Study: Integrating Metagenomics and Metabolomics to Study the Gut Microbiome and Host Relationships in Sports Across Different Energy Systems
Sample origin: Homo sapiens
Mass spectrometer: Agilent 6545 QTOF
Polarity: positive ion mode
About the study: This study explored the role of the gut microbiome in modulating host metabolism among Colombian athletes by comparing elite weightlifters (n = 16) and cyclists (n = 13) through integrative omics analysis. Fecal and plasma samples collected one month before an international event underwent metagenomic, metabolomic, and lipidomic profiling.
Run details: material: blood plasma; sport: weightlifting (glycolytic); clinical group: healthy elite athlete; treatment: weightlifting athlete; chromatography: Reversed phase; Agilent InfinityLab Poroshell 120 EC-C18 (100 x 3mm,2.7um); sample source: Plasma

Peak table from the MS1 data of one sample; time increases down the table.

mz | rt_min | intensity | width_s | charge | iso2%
834.600 | 12.64 | 5.8e3 | 6 | 1 | -
811.668 | 12.64 | 5.7e3 | 5 | 1 | -
191.143 | 12.64 | 5.4e3 | 6 | - | -
790.573 | 12.64 | 4.9e3 | 6 | 1 | -
813.683 | 12.64 | 4.6e3 | 5 | - | -
506.360 | 12.64 | 4.6e3 | 5 | - | -
818.606 | 12.64 | 4.3e3 | 5 | - | -
836.615 | 12.64 | 3.5e3 | 6 | - | -
746.602 | 12.64 | 3.4e3 | 5 | 1 | -
291.068 | 12.64 | 3.2e3 | 4 | - | -
165.092 | 12.64 | 2.6e3 | 5 | - | -
706.539 | 12.64 | 2.4e3 | 7 | 1 | -
520.340 | 12.64 | 2.4e3 | 5 | 1 | -
820.614 | 12.64 | 2.2e3 | 8 | - | -
770.568 | 12.64 | 2.1e3 | 7 | - | -
754.574 | 12.64 | 1.9e3 | 8 | - | -
717.591 | 12.64 | 1.6e3 | 6 | - | -
315.195 | 12.64 | 1.5e3 | 7 | - | -
279.093 | 12.64 | 1.4e3 | 31 | - | -
288.254 | 12.64 | 1.2e3 | 12 | - | -
725.557 | 12.64 | 1.2e3 | 31 | - | -
720.583 | 12.64 | 1.2e3 | 7 | - | -
95.086 | 12.64 | 1.2e3 | 24 | - | -
355.285 | 12.66 | 4.2e3 | 3 | - | -
395.278 | 12.66 | 4.1e3 | 5 | - | -
221.153 | 12.66 | 1.7e3 | 6 | - | -
479.333 | 12.66 | 1.5e3 | 19 | - | -
657.479 | 12.66 | 1.4e3 | 5 | - | -
568.388 | 12.66 | 1.3e3 | 10 | - | -
101.949 | 12.66 | 1.2e3 | 33 | - | -
301.217 | 12.68 | 2.6e3 | 5 | - | -
59.931 | 12.68 | 1.7e3 | 11 | - | -
885.498 | 12.68 | 1.3e3 | 26 | - | -
547.377 | 12.68 | 1.2e3 | 10 | - | -
613.452 | 12.69 | 1.4e3 | 10 | - | -
540.426 | 12.71 | 2.3e3 | 4 | - | -
546.373 | 12.71 | 2.3e3 | 6 | 2 | -
372.348 | 12.71 | 1.8e3 | 4 | - | -
481.353 | 12.71 | 1.2e3 | 9 | - | -
209.153 | 12.73 | 1.8e3 | 4 | - | -
